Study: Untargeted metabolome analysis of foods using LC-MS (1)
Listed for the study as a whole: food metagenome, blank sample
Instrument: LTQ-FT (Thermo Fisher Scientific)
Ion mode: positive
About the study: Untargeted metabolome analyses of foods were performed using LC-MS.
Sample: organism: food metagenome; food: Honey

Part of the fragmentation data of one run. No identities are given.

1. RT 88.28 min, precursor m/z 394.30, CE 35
m/e, I
376.980, 67
376.182, 100
371.875, 37
363.103, 58
358.059, 22
350.422, 31
345.125, 31
327.117, 61
256.039, 22
201.035, 20

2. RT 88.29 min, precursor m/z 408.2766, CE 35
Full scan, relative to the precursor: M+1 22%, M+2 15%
m/e, I
390.322, 100
376.456, 13
373.421, 43
362.332, 27
343.158, 15
269.070, 18
239.987, 26
227.142, 14
177.076, 14
136.901, 16

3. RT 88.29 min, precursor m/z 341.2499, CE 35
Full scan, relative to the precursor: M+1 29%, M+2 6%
m/e, I
326.201, 4
325.310, 100
307.323, 10
296.304, 3
289.241, 3
271.181, 3
254.832, 4
249.152, 5
199.131, 2
151.168, 2

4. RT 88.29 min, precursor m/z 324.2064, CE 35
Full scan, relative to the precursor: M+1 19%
m/e, I
268.168, 100
212.094, 3

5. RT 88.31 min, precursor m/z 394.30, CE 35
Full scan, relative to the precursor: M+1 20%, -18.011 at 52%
m/e, I
377.110, 45
376.272, 79
364.091, 22
352.391, 45
341.292, 100
335.959, 21
287.221, 21
212.974, 21
195.189, 23
185.228, 26

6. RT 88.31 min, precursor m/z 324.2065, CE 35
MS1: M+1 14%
m/e, I
306.353, 1
268.123, 100
212.163, 3

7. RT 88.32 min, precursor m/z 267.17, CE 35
m/e, I
258.204, 1
249.169, 4
231.205, 1
211.004, 100
154.857, 22
98.905, 7

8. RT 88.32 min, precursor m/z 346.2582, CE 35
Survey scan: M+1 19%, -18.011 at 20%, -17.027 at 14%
m/e, I
329.100, 62
328.244, 96
311.212, 34
309.798, 29
279.167, 100
275.173, 19
225.085, 29
183.023, 23
150.810, 19
149.151, 25

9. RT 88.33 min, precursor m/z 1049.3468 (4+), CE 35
m/e, I
1997.074, 18
1985.091, 21
1967.059, 11
1965.507, 100
1942.559, 18
1941.313, 26
1936.432, 23
1905.496, 26
1319.579, 12
1026.980, 9

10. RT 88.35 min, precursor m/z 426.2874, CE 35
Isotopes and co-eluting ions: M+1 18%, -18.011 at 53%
m/e, I
409.312, 46
408.131, 100
394.788, 9
393.998, 10
390.926, 44
389.806, 10
379.247, 9
377.203, 16
365.187, 13
339.351, 15

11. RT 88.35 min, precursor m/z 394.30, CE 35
m/e, I
377.237, 44
376.304, 100
359.386, 28
347.965, 15
341.277, 62
333.818, 18
331.202, 15
327.408, 36
211.221, 17
196.907, 17

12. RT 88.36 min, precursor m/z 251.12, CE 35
m/e, I
234.147, 1
233.097, 12
222.144, 22
213.113, 5
208.073, 3
195.903, 3
195.025, 97
185.039, 7
167.011, 100
113.067, 2

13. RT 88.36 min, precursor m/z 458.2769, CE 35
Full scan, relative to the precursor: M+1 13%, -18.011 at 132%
m/e, I
450.122, 15
449.474, 18
441.294, 52
440.001, 100
435.855, 21
423.374, 22
422.250, 16
412.394, 44
395.222, 27
394.425, 13

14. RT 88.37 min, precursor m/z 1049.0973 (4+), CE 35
m/e, I
1998.928, 18
1998.280, 67
1990.848, 69
1979.092, 100
1972.642, 23
1962.060, 27
1952.883, 18
1930.411, 18
1898.489, 84
1704.231, 19

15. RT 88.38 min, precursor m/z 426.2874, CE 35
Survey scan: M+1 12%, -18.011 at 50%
m/e, I
409.342, 59
408.297, 100
399.122, 11
359.153, 12
357.216, 26
332.165, 38
313.297, 16
245.126, 12
221.230, 13
137.015, 11

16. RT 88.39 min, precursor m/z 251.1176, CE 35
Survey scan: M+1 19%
m/e, I
236.114, 2
233.083, 13
223.160, 10
222.076, 21
213.022, 7
196.149, 2
194.971, 100
185.060, 10
167.999, 2
167.020, 93

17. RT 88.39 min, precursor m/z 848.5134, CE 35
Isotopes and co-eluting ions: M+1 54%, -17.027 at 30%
m/e, I
831.415, 100
787.477, 10
727.150, 5
686.384, 16
593.365, 15
579.212, 13
498.475, 5
441.390, 13

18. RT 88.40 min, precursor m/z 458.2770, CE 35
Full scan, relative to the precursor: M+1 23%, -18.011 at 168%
m/e, I
441.815, 10
441.096, 35
440.278, 100
430.217, 13
427.438, 13
424.485, 14
422.806, 69
411.180, 14
409.207, 30
311.297, 14

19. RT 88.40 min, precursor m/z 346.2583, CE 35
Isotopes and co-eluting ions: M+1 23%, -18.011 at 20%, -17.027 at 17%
m/e, I
328.938, 23
328.248, 73
310.263, 20
279.270, 100
275.288, 18
235.191, 15
221.253, 13
208.990, 13
197.122, 18
150.895, 14

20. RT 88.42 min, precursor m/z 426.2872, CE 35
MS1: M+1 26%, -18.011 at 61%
m/e, I
409.378, 18
408.179, 100
390.762, 17
385.232, 10
377.387, 7
359.409, 9
357.127, 29
339.386, 10
293.235, 6
175.185, 6

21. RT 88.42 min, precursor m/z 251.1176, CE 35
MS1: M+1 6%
m/e, I
236.001, 3
233.154, 10
223.170, 9
222.120, 19
213.070, 5
195.992, 2
195.002, 100
185.078, 9
168.124, 2
166.979, 78

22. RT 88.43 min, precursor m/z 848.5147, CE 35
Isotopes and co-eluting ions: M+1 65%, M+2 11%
m/e, I
831.347, 100
812.903, 5
793.012, 5
743.529, 7
727.177, 10
417.204, 5
359.291, 5
313.109, 4
311.277, 5
269.158, 6

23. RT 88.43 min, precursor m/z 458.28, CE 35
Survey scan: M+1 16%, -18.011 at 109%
m/e, I
442.041, 13
441.118, 14
440.068, 100
423.111, 16
417.229, 18
408.963, 11
385.444, 12
299.288, 11
211.892, 17
136.973, 10

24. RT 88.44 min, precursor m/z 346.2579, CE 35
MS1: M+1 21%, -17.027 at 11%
m/e, I
329.080, 26
328.126, 100
310.255, 22
296.904, 11
279.270, 50
275.246, 18
197.212, 11
191.152, 12
168.924, 19
151.080, 15

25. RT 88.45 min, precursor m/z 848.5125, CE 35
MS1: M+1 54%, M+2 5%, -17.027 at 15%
m/e, I
831.467, 100
812.890, 5
812.098, 4
787.368, 11
742.616, 3
727.228, 11
681.277, 4
577.245, 5
397.060, 9
329.311, 4

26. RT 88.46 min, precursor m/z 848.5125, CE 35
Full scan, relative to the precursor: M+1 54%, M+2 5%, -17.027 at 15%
m/e, I
832.343, 89
831.294, 100
806.527, 6
728.197, 6
727.225, 10
681.366, 5
485.184, 6
374.177, 5
373.341, 4
311.151, 5

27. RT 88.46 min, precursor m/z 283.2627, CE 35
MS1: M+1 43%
m/e, I
265.189, 100
239.207, 8
229.094, 5
225.127, 5
168.925, 5
163.097, 8
149.035, 5
135.098, 11
121.099, 7
114.852, 7

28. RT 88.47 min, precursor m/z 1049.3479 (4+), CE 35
m/e, I
1998.887, 24
1993.673, 100
1984.464, 25
1975.336, 40
1971.453, 33
1929.167, 61
1915.346, 38
1896.623, 53
1875.006, 77
1026.872, 27

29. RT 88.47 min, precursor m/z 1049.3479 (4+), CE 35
m/e, I
1999.427, 100
1976.274, 39
1957.918, 47
1953.226, 40
1946.396, 88
1923.757, 82
1909.860, 99
1884.343, 80
1861.376, 33
1811.785, 54

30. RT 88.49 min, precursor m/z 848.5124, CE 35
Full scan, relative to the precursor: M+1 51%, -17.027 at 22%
m/e, I
832.338, 100
831.264, 87
788.580, 10
787.273, 10
743.070, 5
727.260, 14
683.298, 5
593.208, 9
550.294, 5
312.385, 12

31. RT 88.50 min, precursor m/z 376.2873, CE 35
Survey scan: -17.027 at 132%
m/e, I
359.116, 29
358.122, 34
345.251, 10
341.305, 100
340.167, 10
335.319, 12
327.264, 22
287.224, 8
256.170, 5
237.066, 7

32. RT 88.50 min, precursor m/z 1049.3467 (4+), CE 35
m/e, I
1999.925, 83
1997.409, 8
1992.751, 22
1986.963, 15
1977.355, 20
1970.840, 8
1966.013, 100
1929.696, 10
1870.739, 16
1867.104, 40

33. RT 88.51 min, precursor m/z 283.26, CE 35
m/e, I
265.239, 100
247.212, 50
239.044, 6
229.088, 6
223.202, 6
195.188, 7
149.053, 12
121.087, 11
115.052, 6
109.000, 9

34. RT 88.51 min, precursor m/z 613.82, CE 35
m/e, I
596.296, 100
586.486, 29
585.331, 19
582.740, 21
564.026, 42
489.479, 42
426.481, 46
419.944, 19
288.290, 20
281.205, 19

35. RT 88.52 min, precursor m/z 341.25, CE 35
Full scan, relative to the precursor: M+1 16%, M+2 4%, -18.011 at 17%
m/e, I
323.368, 100
305.325, 6
225.164, 1
211.000, 1
204.782, 1
187.223, 2
173.033, 1
157.093, 1
135.068, 1
121.016, 2

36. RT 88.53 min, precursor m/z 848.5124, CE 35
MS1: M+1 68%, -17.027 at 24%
m/e, I
832.318, 69
831.377, 100
787.463, 9
744.267, 11
727.901, 5
727.255, 23
593.209, 7
549.078, 5
416.890, 6
353.270, 10

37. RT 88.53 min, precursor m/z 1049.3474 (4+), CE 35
m/e, I
1996.365, 25
1993.075, 24
1990.807, 47
1989.324, 17
1987.241, 100
1977.318, 56
1964.836, 17
1963.378, 18
1952.323, 24
1907.576, 20

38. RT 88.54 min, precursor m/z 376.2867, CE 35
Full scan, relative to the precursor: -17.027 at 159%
m/e, I
367.071, 11
358.968, 41
357.993, 31
345.300, 12
341.241, 100
327.203, 24
323.151, 12
288.246, 17
192.882, 9
159.032, 10

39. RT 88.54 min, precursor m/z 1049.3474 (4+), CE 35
m/e, I
1989.005, 100
1981.937, 10
1977.873, 20
1972.221, 7
1970.456, 11
1968.466, 8
1967.003, 18
1947.448, 36
1908.497, 13
1881.932, 18

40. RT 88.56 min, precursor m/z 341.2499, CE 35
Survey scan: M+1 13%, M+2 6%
m/e, I
323.287, 100
305.316, 4
299.272, 2
295.086, 1
247.207, 3
211.052, 2
182.969, 1
173.054, 2
156.888, 3
135.094, 2

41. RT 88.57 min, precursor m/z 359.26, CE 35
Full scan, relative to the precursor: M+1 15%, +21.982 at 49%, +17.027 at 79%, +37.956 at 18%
m/e, I
341.224, 100
332.313, 2
309.963, 2
309.282, 2
300.287, 1
265.259, 10
243.137, 2
203.048, 2
175.213, 2
135.104, 2

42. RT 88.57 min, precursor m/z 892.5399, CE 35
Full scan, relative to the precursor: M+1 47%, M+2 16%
m/e, I
875.385, 100
817.883, 6
455.155, 9
440.503, 8
416.885, 7
401.028, 10
397.378, 9
372.788, 5
359.045, 6
309.105, 7

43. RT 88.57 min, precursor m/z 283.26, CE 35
m/e, I
265.241, 100
247.191, 63
239.154, 8
227.230, 8
168.840, 7
151.097, 7
135.151, 12
123.161, 8
121.080, 8
110.989, 6

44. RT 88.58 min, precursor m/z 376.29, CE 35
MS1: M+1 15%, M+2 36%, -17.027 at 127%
m/e, I
359.041, 100
358.181, 27
348.395, 10
345.198, 21
341.277, 69
334.897, 7
327.215, 27
291.357, 9
255.022, 11
196.114, 11

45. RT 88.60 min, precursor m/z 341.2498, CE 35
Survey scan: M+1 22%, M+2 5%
m/e, I
323.340, 100
305.302, 3
247.285, 4
245.104, 2
211.042, 1
186.999, 1
183.007, 1
168.998, 2
157.079, 2
135.141, 1

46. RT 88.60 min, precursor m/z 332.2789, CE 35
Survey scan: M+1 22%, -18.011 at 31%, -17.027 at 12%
m/e, I
323.310, 11
315.228, 37
314.330, 46
300.932, 11
281.176, 15
279.247, 100
261.007, 14
227.063, 18
197.182, 34
145.117, 13

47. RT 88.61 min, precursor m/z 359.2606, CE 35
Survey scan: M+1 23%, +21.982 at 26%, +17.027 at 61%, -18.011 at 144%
m/e, I
341.324, 100
332.335, 3
323.342, 3
315.344, 3
273.162, 2
265.124, 12
251.187, 28
247.269, 3
239.114, 2
135.035, 2

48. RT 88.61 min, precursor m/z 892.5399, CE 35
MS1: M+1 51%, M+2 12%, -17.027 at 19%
m/e, I
875.419, 100
831.145, 9
771.546, 24
638.807, 11
611.301, 10
549.300, 7
429.105, 8
373.309, 7
352.742, 11
309.056, 10

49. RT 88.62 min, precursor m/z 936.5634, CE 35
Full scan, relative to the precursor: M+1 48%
m/e, I
919.514, 100
918.876, 75
875.489, 12
832.576, 12
815.228, 23
622.528, 11
505.281, 8
473.914, 20
416.866, 24
373.222, 24

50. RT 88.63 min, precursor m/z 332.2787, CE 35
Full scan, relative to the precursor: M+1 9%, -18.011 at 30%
m/e, I
315.223, 100
283.184, 39
278.927, 66
268.810, 27
261.172, 14
257.304, 22
211.043, 29
198.952, 8

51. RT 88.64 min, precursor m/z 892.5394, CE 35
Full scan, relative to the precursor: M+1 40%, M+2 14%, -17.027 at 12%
m/e, I
875.286, 100
857.357, 7
771.385, 11
768.946, 13
637.073, 7
593.462, 6
578.450, 8
432.390, 9
373.080, 6
340.686, 12

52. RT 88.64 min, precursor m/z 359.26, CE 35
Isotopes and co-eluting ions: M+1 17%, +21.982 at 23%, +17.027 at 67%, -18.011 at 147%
m/e, I
342.179, 7
341.223, 100
323.098, 28
315.187, 8
290.134, 6
265.060, 23
251.265, 13
247.156, 19
244.189, 9
135.141, 9

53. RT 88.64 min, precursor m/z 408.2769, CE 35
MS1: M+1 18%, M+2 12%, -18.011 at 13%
m/e, I
381.867, 36
378.462, 52
372.705, 100
359.400, 55
357.360, 49
355.330, 74
285.046, 41
187.144, 73
180.045, 40
145.118, 39

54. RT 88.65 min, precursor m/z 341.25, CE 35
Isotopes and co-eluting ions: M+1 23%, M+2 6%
m/e, I
325.239, 100
307.070, 3
301.233, 5
294.101, 3
271.187, 4
249.166, 4
233.191, 2
225.267, 2
137.024, 2
110.974, 2

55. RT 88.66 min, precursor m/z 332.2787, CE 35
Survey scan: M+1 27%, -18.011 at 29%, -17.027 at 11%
m/e, I
327.161, 61
315.123, 89
314.108, 100
296.966, 29
279.108, 96
269.165, 20
241.125, 28
239.173, 32
226.929, 55
167.137, 58

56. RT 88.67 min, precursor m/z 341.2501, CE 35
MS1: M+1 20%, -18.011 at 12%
m/e, I
325.262, 100
311.666, 5
307.303, 7
294.236, 6
256.169, 2
247.182, 2
213.225, 2
187.961, 2
155.184, 2
109.117, 9

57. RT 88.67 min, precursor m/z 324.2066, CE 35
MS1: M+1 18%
m/e, I
268.169, 100
212.219, 2

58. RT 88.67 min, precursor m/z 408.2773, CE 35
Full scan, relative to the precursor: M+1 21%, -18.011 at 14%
m/e, I
399.787, 18
390.689, 100
389.831, 47
377.099, 12
372.863, 33
323.343, 26
272.904, 8
265.149, 14
264.024, 7
173.029, 8

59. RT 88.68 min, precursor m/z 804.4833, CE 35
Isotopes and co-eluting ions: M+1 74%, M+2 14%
m/e, I
787.238, 100
774.099, 4
743.381, 5
722.936, 3
682.992, 12
593.151, 3
551.326, 3
505.365, 3
373.111, 12
313.155, 4

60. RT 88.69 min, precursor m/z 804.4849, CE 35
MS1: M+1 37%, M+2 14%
m/e, I
787.320, 100
786.620, 7
699.225, 4
683.452, 16
681.235, 5
460.942, 5
373.259, 10
313.273, 7
311.055, 6
251.169, 4

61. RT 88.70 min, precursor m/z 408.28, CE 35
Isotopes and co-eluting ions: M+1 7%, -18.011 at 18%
m/e, I
391.099, 45
390.264, 100
372.792, 15
359.232, 17
341.399, 11
334.180, 10
318.374, 23
188.908, 19
169.121, 16
139.096, 12

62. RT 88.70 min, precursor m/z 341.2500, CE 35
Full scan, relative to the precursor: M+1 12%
m/e, I
326.159, 2
325.201, 100
307.157, 4
301.205, 3
297.236, 3
294.290, 2
249.154, 3
247.309, 2
175.225, 1
136.900, 1

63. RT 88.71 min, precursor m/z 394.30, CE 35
m/e, I
385.346, 13
377.184, 100
376.082, 59
363.141, 19
353.220, 36
341.306, 42
338.226, 13
326.998, 15
322.962, 26
215.164, 13

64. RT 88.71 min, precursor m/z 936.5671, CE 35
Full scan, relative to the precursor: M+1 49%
m/e, I
919.265, 100
900.749, 15
860.541, 4
820.952, 4
814.773, 8
785.380, 15
529.219, 6
522.816, 8
373.101, 8
265.165, 21

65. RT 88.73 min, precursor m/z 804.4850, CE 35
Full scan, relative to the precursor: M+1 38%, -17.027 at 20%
m/e, I
787.393, 100
769.510, 6
699.338, 5
683.198, 14
673.478, 5
612.338, 4
489.283, 4
472.276, 5
393.222, 5
309.000, 5

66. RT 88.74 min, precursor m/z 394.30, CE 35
m/e, I
377.296, 28
376.199, 100
367.038, 30
358.937, 31
352.234, 31
351.213, 47
345.178, 72
315.123, 39
279.098, 24
209.257, 27

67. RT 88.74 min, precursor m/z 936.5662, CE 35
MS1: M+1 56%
m/e, I
928.499, 8
919.298, 100
875.477, 7
816.105, 9
815.310, 15
572.826, 14
532.913, 16
485.439, 10
373.408, 17
355.332, 9

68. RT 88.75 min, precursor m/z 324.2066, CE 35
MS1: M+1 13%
m/e, I
268.128, 100
212.237, 3

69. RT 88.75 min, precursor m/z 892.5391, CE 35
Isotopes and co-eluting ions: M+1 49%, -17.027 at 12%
m/e, I
876.427, 100
875.486, 92
787.447, 11
771.329, 14
623.172, 8
593.325, 18
549.439, 8
450.665, 10
417.087, 12
373.185, 18

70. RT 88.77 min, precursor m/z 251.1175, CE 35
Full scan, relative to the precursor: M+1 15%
m/e, I
236.072, 2
233.144, 11
223.118, 9
222.095, 24
213.075, 8
196.086, 3
195.009, 100
185.131, 8
168.041, 2
167.078, 99

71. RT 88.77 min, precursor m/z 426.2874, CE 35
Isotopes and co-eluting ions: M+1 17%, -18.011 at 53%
m/e, I
408.164, 100
407.201, 19
391.141, 22
390.391, 89
357.197, 13
253.290, 13
210.761, 14
209.253, 17
183.148, 14
173.123, 14

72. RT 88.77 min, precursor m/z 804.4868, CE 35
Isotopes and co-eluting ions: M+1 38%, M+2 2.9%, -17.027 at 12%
m/e, I
788.379, 100
787.451, 58
744.399, 8
684.149, 17
683.194, 8
568.158, 6
329.279, 5
312.142, 9
278.250, 10
249.196, 14

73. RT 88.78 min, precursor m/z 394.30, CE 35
m/e, I
377.210, 87
376.446, 100
364.054, 25
352.178, 43
349.430, 25
341.354, 38
311.330, 25
266.131, 28
260.158, 66
125.857, 29

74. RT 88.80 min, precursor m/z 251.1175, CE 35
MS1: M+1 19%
m/e, I
236.142, 1
233.133, 12
223.238, 9
222.131, 27
213.140, 6
195.016, 100
185.066, 9
167.974, 2
166.979, 89
163.183, 2

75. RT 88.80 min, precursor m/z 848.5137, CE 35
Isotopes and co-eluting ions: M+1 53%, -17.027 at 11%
m/e, I
831.320, 100
787.462, 6
785.971, 6
743.234, 10
727.320, 8
490.846, 5
489.460, 6
485.369, 8
463.680, 12
311.038, 6

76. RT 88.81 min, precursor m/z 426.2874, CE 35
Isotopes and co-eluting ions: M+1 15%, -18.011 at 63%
m/e, I
408.211, 100
391.200, 48
390.256, 15
367.196, 6
332.210, 15
324.038, 31
310.981, 11
290.229, 10
266.093, 9
245.307, 15

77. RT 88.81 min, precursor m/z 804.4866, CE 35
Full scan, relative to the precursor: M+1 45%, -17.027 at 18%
m/e, I
788.374, 100
787.256, 55
769.738, 5
744.229, 5
684.423, 8
682.366, 5
550.261, 7
445.161, 3
374.053, 6
373.304, 6

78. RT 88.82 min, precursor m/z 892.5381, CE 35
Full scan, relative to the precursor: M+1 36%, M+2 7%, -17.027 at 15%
m/e, I
876.370, 100
875.245, 60
831.891, 6
788.696, 6
779.684, 7
772.218, 9
685.221, 6
489.682, 10
397.143, 9
373.154, 6

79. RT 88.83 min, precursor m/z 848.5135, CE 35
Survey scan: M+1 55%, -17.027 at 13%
m/e, I
831.270, 100
787.404, 15
743.426, 11
727.326, 14
725.327, 11
637.139, 9
507.560, 15
373.217, 10
352.973, 6
313.159, 6

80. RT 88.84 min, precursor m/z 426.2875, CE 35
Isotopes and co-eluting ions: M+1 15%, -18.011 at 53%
m/e, I
409.410, 50
408.143, 100
398.195, 10
391.744, 12
390.931, 18
381.422, 15
343.344, 15
339.392, 21
251.965, 30
163.126, 10

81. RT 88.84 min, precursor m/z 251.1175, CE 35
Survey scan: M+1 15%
m/e, I
236.003, 2
233.276, 12
223.281, 10
222.150, 21
213.107, 13
194.971, 100
193.160, 2
185.156, 10
174.949, 2
167.044, 93

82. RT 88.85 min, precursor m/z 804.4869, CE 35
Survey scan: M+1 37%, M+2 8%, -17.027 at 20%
m/e, I
788.357, 100
787.206, 34
744.272, 5
684.096, 3
682.255, 3
640.397, 6
594.359, 3
593.335, 7
545.278, 2
329.995, 3

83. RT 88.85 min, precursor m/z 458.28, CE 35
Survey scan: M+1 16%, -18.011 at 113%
m/e, I
450.181, 16
439.976, 100
427.399, 21
423.340, 10
409.944, 13
409.120, 18
404.824, 15
373.270, 16
330.384, 17
181.150, 17

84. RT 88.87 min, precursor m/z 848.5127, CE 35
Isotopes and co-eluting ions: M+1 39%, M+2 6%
m/e, I
831.291, 100
787.311, 4
769.092, 2
743.905, 4
742.872, 4
727.287, 9
699.460, 2
593.272, 6
373.166, 7
369.055, 2

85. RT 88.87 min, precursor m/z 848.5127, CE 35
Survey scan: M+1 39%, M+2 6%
m/e, I
832.382, 48
831.257, 100
813.381, 3
728.223, 6
727.368, 4
684.331, 4
549.102, 4
529.374, 4
479.285, 3
374.229, 7

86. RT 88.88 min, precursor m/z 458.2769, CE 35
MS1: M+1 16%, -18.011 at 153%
m/e, I
440.301, 94
439.337, 54
435.245, 26
411.264, 36
409.185, 100
397.017, 52
366.795, 41
287.246, 34
191.105, 51
175.027, 52

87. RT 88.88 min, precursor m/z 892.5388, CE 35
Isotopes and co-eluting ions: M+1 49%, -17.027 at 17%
m/e, I
876.216, 100
875.373, 72
787.116, 16
771.882, 9
577.877, 12
550.354, 14
448.202, 11
440.673, 9
416.973, 27
373.236, 27

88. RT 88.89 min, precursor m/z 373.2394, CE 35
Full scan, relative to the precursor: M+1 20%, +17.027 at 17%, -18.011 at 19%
m/e, I
355.326, 100
354.671, 15
352.055, 11
337.214, 17
313.076, 14
283.055, 20
281.139, 13
279.118, 26
273.303, 22
238.109, 9

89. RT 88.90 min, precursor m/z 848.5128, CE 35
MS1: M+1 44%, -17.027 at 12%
m/e, I
832.355, 100
831.271, 97
744.353, 12
743.271, 8
728.393, 14
592.984, 8
548.705, 6
416.867, 7
354.190, 7
328.377, 7

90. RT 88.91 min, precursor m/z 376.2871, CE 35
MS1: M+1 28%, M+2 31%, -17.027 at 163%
m/e, I
359.180, 79
358.384, 57
357.270, 16
345.418, 32
341.183, 100
327.112, 34
288.137, 12
222.893, 14
195.108, 25
177.034, 12

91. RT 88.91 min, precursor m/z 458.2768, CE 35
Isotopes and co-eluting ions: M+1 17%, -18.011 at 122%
m/e, I
440.496, 100
430.981, 15
427.216, 20
415.403, 22
412.238, 37
409.309, 11
390.981, 44
370.825, 10
342.064, 17
294.077, 17

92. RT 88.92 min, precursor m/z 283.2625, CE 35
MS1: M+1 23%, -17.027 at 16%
m/e, I
265.147, 100
247.231, 39
239.099, 5
237.094, 5
225.000, 8
164.913, 5
163.198, 7
149.175, 12
120.987, 15
94.914, 6

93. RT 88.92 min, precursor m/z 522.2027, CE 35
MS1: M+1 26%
m/e, I
504.737, 26
503.606, 100
493.575, 4
486.813, 31
432.100, 18
412.481, 8
386.282, 16
342.948, 10
323.279, 9
261.870, 4

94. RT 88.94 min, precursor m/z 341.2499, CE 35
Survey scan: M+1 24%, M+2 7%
m/e, I
323.341, 100
313.296, 3
305.317, 3
285.220, 1
277.339, 1
247.227, 3
223.270, 1
204.974, 2
157.109, 1
149.028, 2

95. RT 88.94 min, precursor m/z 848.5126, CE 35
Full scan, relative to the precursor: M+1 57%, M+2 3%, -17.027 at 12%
m/e, I
832.357, 84
831.263, 100
787.386, 11
728.405, 16
727.223, 18
684.393, 6
593.124, 7
417.972, 7
373.246, 8
353.380, 7

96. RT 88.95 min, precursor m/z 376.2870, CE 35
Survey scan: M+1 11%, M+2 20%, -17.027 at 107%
m/e, I
367.672, 23
358.927, 35
358.210, 27
347.114, 11
346.153, 18
341.186, 100
333.303, 8
327.039, 24
295.093, 10
133.050, 9

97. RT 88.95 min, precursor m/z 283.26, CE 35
m/e, I
265.232, 100
247.167, 40
225.000, 16
213.215, 5
185.237, 3
177.079, 8
171.171, 6
136.969, 5
101.033, 10
96.962, 6

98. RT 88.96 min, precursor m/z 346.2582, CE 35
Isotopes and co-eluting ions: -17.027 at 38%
m/e, I
329.090, 25
328.196, 78
315.056, 13
310.268, 16
279.267, 100
234.815, 14
227.064, 12
225.161, 15
197.022, 14
183.211, 16

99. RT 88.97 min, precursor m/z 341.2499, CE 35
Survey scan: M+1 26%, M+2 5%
m/e, I
323.218, 100
313.137, 1
305.282, 3
295.198, 2
247.293, 4
187.020, 2
183.089, 1
172.992, 1
135.156, 1
121.122, 2

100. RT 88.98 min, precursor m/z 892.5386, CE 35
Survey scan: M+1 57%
m/e, I
875.429, 100
874.810, 13
831.440, 9
771.211, 17
743.127, 5
373.398, 11
357.349, 8
353.137, 4
329.260, 5
327.258, 5
